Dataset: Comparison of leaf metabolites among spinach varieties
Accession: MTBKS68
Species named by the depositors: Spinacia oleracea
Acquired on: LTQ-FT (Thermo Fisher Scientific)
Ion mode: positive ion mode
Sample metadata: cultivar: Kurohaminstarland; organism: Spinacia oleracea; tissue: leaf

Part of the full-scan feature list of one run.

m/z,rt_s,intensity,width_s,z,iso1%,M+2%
188.019,112,1.4e4,27,-,-,-
610.268,112,1.2e4,11,-,-,-
415.198,112,8.7e3,13,-,-,-
235.182,115,2.4e4,6,-,-,-
553.931,115,1.4e4,17,-,-,-
309.995,117,4.5e3,21,-,-,-
812.418,121,1.7e4,26,-,-,-
1360.759,121,8.7e3,16,-,-,-
405.460,121,8.5e3,63,-,-,-
1116.056,121,6.1e3,33,-,-,-
541.290,121,4.3e3,18,-,-,-
810.935,123,2.5e4,31,-,-,-
405.209,123,1.6e4,76,-,-,-
539.620,123,9.6e3,77,-,-,-
309.998,128,3.0e4,34,-,-,-
188.020,128,1.7e4,8,-,-,-
610.267,128,1.3e4,27,-,-,-
377.046,128,8.7e3,27,-,-,-
540.620,128,8.0e3,37,-,-,-
376.023,128,7.9e3,8,-,-,-
304.637,128,7.8e3,16,-,-,-
811.452,128,4.1e3,56,-,-,-
1495.704,130,1.0e4,109,-,-,-
405.216,130,5.9e3,29,-,-,-
379.030,130,4.1e3,40,-,-,-
540.934,132,6.9e3,21,-,-,-
405.460,134,9.2e3,10,-,-,-
394.322,134,6.7e3,29,-,-,-
819.417,138,6.2e3,15,-,-,-
235.182,139,2.6e4,7,-,-,-
829.891,139,1.1e4,26,-,-,-
304.637,139,8.2e3,7,-,-,-
812.420,143,1.8e4,116,-,-,-
625.276,143,9.7e3,29,-,-,-
1080.886,143,8.9e3,33,-,-,-
188.019,145,1.4e4,16,-,-,-
305.143,145,6.4e3,49,-,-,-
554.264,147,5.8e3,22,-,-,-
1140.657,147,5.3e3,14,-,-,-
188.019,149,1.8e4,29,-,-,-
189.018,149,1.4e4,19,-,-,-
610.267,149,1.4e4,15,-,-,-
415.449,149,1.0e4,20,-,-,-
376.023,149,9.4e3,14,-,-,-
377.047,149,7.9e3,18,-,-,-
540.955,149,7.7e3,22,-,-,-
378.020,149,6.0e3,24,-,-,-
189.019,149,4.2e3,29,-,-,-
547.935,152,1.0e4,67,-,-,-
117.590,152,6.0e3,20,-,-,-
308.001,154,3.9e4,57,-,-,-
309.998,154,3.2e4,17,-,-,-
188.021,154,5.5e3,29,-,-,-
540.933,155,5.9e3,11,3,49,-
844.458,158,5.0e3,21,-,-,-
269.813,160,5.7e3,24,-,-,-
309.998,162,3.1e4,21,-,-,-
610.267,162,1.3e4,13,-,-,-
304.637,162,7.8e3,22,-,-,-
540.620,163,6.7e3,22,-,-,-
548.269,168,1.1e4,69,-,-,-
382.029,171,1.8e4,10,-,-,-
405.209,171,1.2e4,65,-,-,-
1116.055,171,8.7e3,24,-,-,-
609.243,171,7.2e3,48,-,-,-
117.590,171,6.3e3,20,-,-,-
608.267,171,6.0e3,63,-,-,-
811.939,171,4.3e3,37,-,-,-
1253.532,173,6.8e3,13,-,-,-
540.935,173,6.3e3,23,-,-,-
379.031,173,4.7e3,18,-,-,-
304.637,175,8.8e3,15,-,-,-
1362.265,175,5.4e3,13,-,-,-
308.001,176,3.8e4,32,-,-,-
405.205,176,4.9e3,34,-,-,-
188.019,178,1.6e4,26,-,-,-
189.018,178,1.3e4,34,-,-,-
811.402,180,3.0e4,17,-,-,-
547.935,180,1.4e4,15,-,-,-
819.417,180,8.4e3,32,-,-,-
641.269,180,8.0e3,11,-,-,-
405.215,180,5.6e3,24,-,-,-
553.584,180,4.4e3,23,-,-,-
394.319,186,4.9e3,11,-,-,-
382.029,188,1.9e4,16,-,-,-
309.004,188,7.9e3,34,-,-,-
985.316,188,5.7e3,34,-,-,-
553.248,188,4.4e3,17,-,-,-
405.700,188,4.3e3,15,-,-,-
611.298,188,4.1e3,98,-,-,-
986.309,189,1.0e4,132,-,-,-
469.354,189,5.8e3,20,-,-,-
810.935,191,2.3e4,15,-,-,-
269.814,191,7.5e3,34,-,-,-
570.309,191,4.4e3,15,-,-,-
304.636,193,8.1e3,11,-,-,-
376.023,193,6.8e3,21,-,-,-
812.918,194,6.3e3,28,-,-,-
311.995,197,9.4e3,53,-,-,-
562.838,197,6.0e3,13,-,-,-
